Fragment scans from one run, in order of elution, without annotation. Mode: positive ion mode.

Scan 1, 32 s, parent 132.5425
high, 50-100%	86.0964
mid, 10-50%	113.9649, 122.0193
low, 0-10%	79.0201, 87.0985, 90.9013, 104.0104, 106.0181, 118.9826, 120.0246, 123.0836, 127.0737

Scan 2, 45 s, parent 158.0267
high, 50-100%	158.0284
mid, 10-50%	106.9912
low, 0-10%	113.0287, 114.9736, 115.8575, 125.0007, 131.0817, 135.9515, 156.1198

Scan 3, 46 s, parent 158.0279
high, 50-100%	158.0275
mid, 10-50%	106.9944, 125.0011
low, 0-10%	112.0767, 113.0267, 114.9687, 115.9658, 116.9757, 128.9523, 141.0218

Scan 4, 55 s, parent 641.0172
high, 50-100%	369.9684, 379.1820, 380.1788, 386.9414, 393.9798, 416.0526, 422.8439, 478.9644, 525.2814, 547.2175, 579.9597, 581.9664, 602.0239, 604.0239
mid, 10-50%	370.8705, 401.0326, 402.8619, 476.0050, 498.8079, 548.9650, 549.5649, 571.8047, 582.0316, 586.5546, 593.7548, 603.0062, 612.9639, 620.1239, 641.0124

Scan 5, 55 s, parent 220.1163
high, 50-100%	220.1193
mid, 10-50%	95.0531, 202.1097
low, 0-10%	81.0541, 96.0493, 103.0737, 105.0639, 128.0012, 149.1359, 157.0778, 159.9720, 175.8856, 181.0103, 184.0955, 196.9806, 202.8720, 212.9573

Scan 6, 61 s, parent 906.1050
high, 50-100%	285.0780
mid, 10-50%	225.0400, 286.0797, 287.0761, 536.3853
low, 0-10%	283.1509, 370.8281, 402.9352, 474.9036, 539.1161, 563.4880, 569.2379, 571.5383, 574.5602, 639.0930, 640.1097, 657.7091, 674.6579, 713.0361, 713.6442, 771.0261, 785.6354, 876.6031, 902.1739

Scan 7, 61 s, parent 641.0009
high, 50-100%	602.0248, 641.0009
mid, 10-50%	252.9364, 266.9559, 285.0251, 296.9378, 298.9575, 321.0436, 344.8321, 381.2304, 397.9612, 408.9537, 412.8768, 474.9001, 497.9991, 519.0114, 519.2544, 537.9959, 558.7464, 568.4647, 579.1403, 595.4091, 603.1115, 617.9855, 621.9241, 633.9431

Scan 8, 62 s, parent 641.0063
high, 50-100%	641.0078
mid, 10-50%	186.9637, 209.1139, 247.9987, 285.0723, 285.9553, 291.9374, 309.9195, 310.9975, 366.8392, 374.0267, 377.9303, 390.0137, 411.9912, 455.9955, 485.0196, 485.9659, 497.2918, 504.7930, 555.9484, 568.7418, 578.7784, 590.1108, 602.0313, 602.9759, 618.0767, 618.9885, 621.5070

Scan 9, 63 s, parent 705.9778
high, 50-100%	644.0134
mid, 10-50%	602.0206, 623.0594, 645.0118, 645.0552, 686.3902
low, 0-10%	182.9689, 232.9207, 251.0434, 254.9190, 334.9506, 409.8343, 477.3586, 537.9965, 620.0270, 634.7349, 643.9489, 657.9806, 683.8167, 691.8888

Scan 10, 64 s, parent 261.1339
high, 50-100%	191.0536, 195.0629, 232.0747, 261.1325
mid, 10-50%	120.9790, 148.0821, 149.0772, 172.0668, 177.0219, 188.9138, 198.0963, 212.1114, 219.0948, 222.0652, 229.1090, 238.9517, 245.0794

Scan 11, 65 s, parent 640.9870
high, 50-100%	225.9956, 284.9923, 330.8818, 337.7674, 420.8703, 444.7609, 478.0062, 478.9000, 479.9939, 503.8889, 520.3378, 550.8998, 554.9893, 591.8633, 602.0191, 603.0316, 632.0059, 640.9884
mid, 10-50%	308.9346, 311.9500, 476.0003, 539.9628, 582.0280, 599.9565, 611.9952, 619.9537, 623.7396

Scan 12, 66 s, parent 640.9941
high, 50-100%	168.0012, 332.9937, 483.7129, 552.3689, 586.4600, 602.0073, 640.9999
mid, 10-50%	125.9936, 145.9982, 183.0162, 224.9447, 285.8663, 285.9531, 313.9509, 324.7531, 337.1028, 338.9460, 393.9641, 413.9729, 436.4246, 493.9016, 509.6771, 520.7283, 531.2882, 539.0037, 540.0029, 553.7256, 555.6813, 596.7103, 618.9868

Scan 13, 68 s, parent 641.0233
high, 50-100%	602.0226, 641.0157
mid, 10-50%	175.0368, 212.9195, 238.9346, 266.9308, 270.8306, 270.9104, 288.9330, 289.9214, 313.9814, 332.9435, 359.8481, 437.9724, 477.9883, 486.7224, 509.3723, 514.8366, 517.9877, 541.5226, 593.7884, 603.0276, 611.9837, 634.5150

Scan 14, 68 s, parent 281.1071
high, 50-100%	281.1035
mid, 10-50%	119.0532, 122.0798, 123.0791, 234.9106
low, 0-10%	81.0426, 110.0714, 124.0717, 149.0231, 154.9137, 208.9375, 212.9477, 238.9016, 254.0101

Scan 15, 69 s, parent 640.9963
high, 50-100%	641.0023
mid, 10-50%	125.9925, 254.9291, 274.8593, 286.9303, 288.1411, 305.2387, 331.9536, 341.1932, 393.9640, 399.9770, 418.8864, 443.8780, 492.8590, 499.9879, 505.7103, 540.0122, 557.0154, 562.9344, 599.1132, 602.0294

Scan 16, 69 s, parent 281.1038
high, 50-100%	281.1068
mid, 10-50%	123.0796, 165.0769
low, 0-10%	81.0457, 122.0702, 160.0441, 172.9198, 177.1080, 188.1150, 199.8586, 214.8838, 215.9059, 217.0196, 221.1513, 233.9372, 275.9338, 279.0876

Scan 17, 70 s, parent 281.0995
high, 50-100%	123.0815
mid, 10-50%	81.0448, 116.0530, 116.0729, 154.0475, 155.9787, 165.0780, 246.9237, 251.1421, 256.9522, 258.9088, 262.1831, 264.0797
low, 0-10%	124.0817

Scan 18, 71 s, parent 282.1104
high, 50-100%	123.0797, 282.1110
mid, 10-50%	99.1176, 124.0853, 125.0842, 173.0905, 221.1849, 234.9632, 238.8827, 241.0180, 271.0854
low, 0-10%	122.0692, 123.1361, 153.1236, 155.0632, 164.0320, 165.0770

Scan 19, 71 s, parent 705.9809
high, 50-100%	644.0104
mid, 10-50%	337.1088, 493.9061, 602.0529, 645.0129, 705.9806
low, 0-10%	246.9788, 250.9137, 296.8596, 362.9755, 364.9128, 400.8551, 435.0795, 475.8111, 494.9813, 509.9377, 558.2637, 561.0142, 568.6620, 577.9019, 582.0270, 583.0162, 588.7620, 602.0154, 622.0433, 638.9684, 648.7383, 663.0994, 683.9886, 687.7443

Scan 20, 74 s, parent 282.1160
high, 50-100%	110.0699, 123.0811, 153.1313, 160.0401, 167.0260, 223.0261, 229.9816, 235.9764, 253.0543
mid, 10-50%	117.0748, 124.0880, 208.0689, 234.9586, 264.1013, 274.8994, 279.1270

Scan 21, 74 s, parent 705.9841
high, 50-100%	644.0134
mid, 10-50%	243.0779, 517.9918, 643.9639, 645.0064, 686.9664, 705.9914
low, 0-10%	89.1084, 252.8764, 256.1346, 312.9222, 318.8710, 348.8972, 488.7238, 583.0086, 591.9712, 611.7465, 617.9648, 631.1866, 633.8718, 639.9523, 643.9103, 644.9666, 645.0533, 647.0602, 657.9926, 659.9667, 660.7180, 676.6432, 690.5742

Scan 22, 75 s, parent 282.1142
high, 50-100%	110.0715, 122.0716, 123.0798, 124.0832
mid, 10-50%	83.0763, 97.0644, 114.9177, 117.0742, 118.0740, 121.1016, 136.0643, 139.0975, 147.0798, 147.1183, 151.1108, 167.1370, 169.0547, 178.1007, 181.1610, 190.1246, 216.9784, 240.9318, 247.2296, 253.1174, 260.8342, 265.2331, 268.1783, 272.9179, 276.8850, 279.2384

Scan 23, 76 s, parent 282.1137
high, 50-100%	123.0789, 282.1157
mid, 10-50%	110.0721, 124.0867, 136.0612, 249.1264, 263.2365
low, 0-10%	89.0597, 125.0832, 226.8950, 234.9890, 246.9752

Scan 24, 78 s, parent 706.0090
high, 50-100%	644.0112
mid, 10-50%	147.0841, 582.0200, 602.0194, 622.0419, 645.0136
low, 0-10%	263.0142, 269.9337, 286.8801, 336.7897, 357.8135, 436.8785, 449.7803, 457.9820, 469.1853, 495.9771, 510.7828, 518.0073, 518.9868, 528.7630, 598.8761, 609.8776, 646.0208, 657.9643, 669.0123

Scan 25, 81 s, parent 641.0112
high, 50-100%	641.0048
mid, 10-50%	186.9807, 192.9142, 254.9277, 267.9414, 349.9759, 360.9652, 391.9733, 414.9815, 453.3082, 478.8503, 511.7136, 540.9448, 543.6511, 579.1083, 596.4417, 617.9481, 619.9550, 622.0020

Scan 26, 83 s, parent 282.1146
high, 50-100%	110.0722, 123.0788, 124.0877
mid, 10-50%	111.0793, 125.0913, 144.0518, 221.1411, 249.1293, 254.1150
low, 0-10%	83.0533, 123.0547, 132.0842, 137.0802, 145.0263, 171.1324, 186.1037, 222.2169, 234.0911, 253.1106, 254.0339, 256.0641, 264.0980, 277.9131, 278.0592

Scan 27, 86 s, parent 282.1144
high, 50-100%	110.0701, 123.0784, 124.0867
mid, 10-50%	199.8953, 203.0794, 204.1149, 234.0925, 253.0400, 253.1125, 264.0973, 282.1138
low, 0-10%	87.0444, 125.0651, 125.0895, 127.0348, 149.0167, 169.0569, 173.0272, 192.8993, 199.8577, 221.1308, 222.1443, 223.1009, 231.1133, 245.2269, 246.0956, 252.9653, 256.1104, 261.0044, 263.1028, 265.2499, 272.9182

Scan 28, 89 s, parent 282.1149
high, 50-100%	110.0717, 123.0796, 124.0848
mid, 10-50%	125.0875, 137.0825, 204.1146, 209.1932, 221.1379, 233.0860, 253.1130, 282.1172
low, 0-10%	103.0410, 143.1098, 146.0785, 158.9737, 169.0556, 171.1382, 189.1571, 235.2336, 260.9586, 269.0904, 270.9195

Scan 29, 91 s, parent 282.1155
high, 50-100%	124.0861
mid, 10-50%	110.0720, 123.0787, 137.0807, 232.9806, 253.1124, 282.1165
low, 0-10%	85.0985, 85.9620, 125.0882, 139.0880, 140.1088, 169.0508, 180.1181, 181.0649, 182.0903, 200.8662, 211.9457, 221.1173, 221.1431, 221.2273, 222.1323, 223.1012, 228.9245, 254.1400, 255.1072, 255.7281, 263.2352, 275.1531

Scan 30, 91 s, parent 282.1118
high, 50-100%	123.0788, 124.0866
mid, 10-50%	85.0994, 110.0712, 167.0270, 253.1107, 254.1140, 282.1131
low, 0-10%	105.0706, 108.0633, 109.0692, 111.0722, 125.0922, 134.0663, 137.0796, 139.0931, 169.0480, 193.0622, 204.1139, 209.1925, 221.1073, 221.1416, 222.1458, 222.9416, 223.1004, 234.9727, 234.9948, 239.1511, 246.0918, 247.2197, 249.0717, 256.1198, 257.8741, 265.7975

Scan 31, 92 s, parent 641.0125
high, 50-100%	289.9499, 297.0675, 331.9528, 414.9555, 449.5017, 473.7654, 539.0807, 591.3580, 596.1008, 602.0081
mid, 10-50%	228.9722, 462.7957, 499.0677

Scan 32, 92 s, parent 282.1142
high, 50-100%	123.0779, 124.0865
mid, 10-50%	108.0574, 109.0630, 110.0711, 137.0818, 186.0316, 231.9522, 249.1335, 253.1129, 254.1133, 282.1125
low, 0-10%	139.0995, 139.9862, 144.0464, 145.0487, 172.9286, 174.1008, 193.9344, 213.0345, 223.1077, 228.8777, 232.9365, 232.9822, 238.9355, 241.2533, 252.9184, 265.2119, 280.2607

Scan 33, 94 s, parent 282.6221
high, 50-100%	123.0788, 124.0858
mid, 10-50%	110.0698, 111.0759, 221.1407, 253.1092, 254.1115
low, 0-10%	84.9592, 122.0684, 126.0352, 137.0845, 138.0690, 139.0948, 144.0462, 148.0888, 163.0826, 165.0761, 165.9800, 173.0003, 173.0179, 173.0897, 204.1163, 216.9839, 221.1144, 232.9793, 256.0820

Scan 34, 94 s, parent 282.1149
high, 50-100%	123.0787, 124.0882
mid, 10-50%	110.0708
low, 0-10%	109.1021, 113.9730, 122.0685, 124.0671, 143.9595, 144.0430, 154.0371, 161.0821, 163.1041, 175.0331, 193.0228, 203.9087, 204.9541, 219.0681, 220.9385, 222.1355, 246.9005, 253.1185, 254.1102, 275.9293

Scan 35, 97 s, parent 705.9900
high, 50-100%	644.0092
mid, 10-50%	320.9005, 560.8565, 603.0240, 645.0187
low, 0-10%	84.9139, 285.9507, 286.9341, 332.9364, 397.9627, 456.0024, 499.9461, 506.8639, 509.7163, 510.7349, 522.1942, 522.7858, 577.9738, 587.7328, 602.0290, 634.6661, 642.6937, 643.8998, 659.3929, 687.8497

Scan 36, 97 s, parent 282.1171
high, 50-100%	123.0798, 124.0866
mid, 10-50%	110.0719, 122.0693, 144.0451, 169.0681, 221.1349, 229.0987, 253.1100, 264.1001, 265.1042
low, 0-10%	83.0877, 111.0719, 125.0876, 133.0949, 135.1177, 137.0836, 139.1004, 150.9042, 152.8940, 153.1265, 162.0880, 167.1031, 170.9743, 181.0624, 198.1893, 200.0610, 202.0970, 219.0739, 253.0788, 254.1185, 255.1294, 258.1002, 267.0882, 275.1499

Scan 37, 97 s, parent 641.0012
high, 50-100%	641.0094
mid, 10-50%	144.0501, 158.9306, 214.9258, 256.8569, 391.9936, 531.3865, 542.0095, 544.9648, 571.7142, 574.7448, 576.7109, 583.8700, 602.0212
low, 0-10%	145.0131, 241.9425, 343.8246, 351.0265, 404.8724, 419.1321, 429.1733, 444.8769, 490.0066, 500.0026, 503.4971, 555.0974, 566.7158, 580.7744, 582.0034, 597.9467, 598.7002, 602.8394, 603.0284, 622.0390, 623.0261

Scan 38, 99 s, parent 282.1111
high, 50-100%	123.0775, 124.0875
mid, 10-50%	110.0701, 221.1392, 253.1075, 282.1136
low, 0-10%	91.0625, 98.9516, 110.0938, 118.0667, 122.0707, 123.1201, 125.0853, 132.0523, 133.0886, 144.0500, 145.0720, 162.0914, 166.0839, 168.0578, 189.1138, 189.1649, 195.0674, 202.0940, 204.1058, 214.0288, 218.8436, 222.1448, 223.1052, 240.1968, 248.1039, 249.1324, 254.1372, 259.0672, 259.8878, 278.6931

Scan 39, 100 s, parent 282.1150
high, 50-100%	123.0802, 124.0864
mid, 10-50%	110.0693, 144.0481, 253.1111
low, 0-10%	82.0523, 122.0737, 125.0945, 131.0705, 137.0813, 139.0981, 160.0875, 164.1113, 186.1503, 190.1213, 192.1081, 216.0895, 221.1451, 222.1426, 236.0931, 239.1417, 244.9037, 249.1335, 253.8887, 254.1200, 255.0852, 256.1179, 278.9455

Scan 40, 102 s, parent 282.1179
high, 50-100%	110.0724, 123.0796, 124.0859
mid, 10-50%	111.0763, 137.0806, 221.1403, 253.1159, 282.1190
low, 0-10%	82.0519, 112.0888, 125.0913, 130.9694, 136.0695, 139.1000, 144.0468, 148.8983, 160.0817, 160.9414, 165.0836, 177.1180, 181.0944, 192.0513, 218.9128, 220.0816, 220.1153, 247.2433, 249.1355, 250.1433, 250.9493, 253.0877, 254.1069, 260.0164, 263.2459, 265.1122, 276.9109

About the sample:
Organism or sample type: Homo sapiens
MS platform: maXis
Study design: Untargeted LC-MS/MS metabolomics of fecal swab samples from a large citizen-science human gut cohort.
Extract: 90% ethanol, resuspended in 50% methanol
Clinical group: unhealthy (not otherwise specified)
Material: feces
Dataset: AmericanGut3K dataset
MassIVE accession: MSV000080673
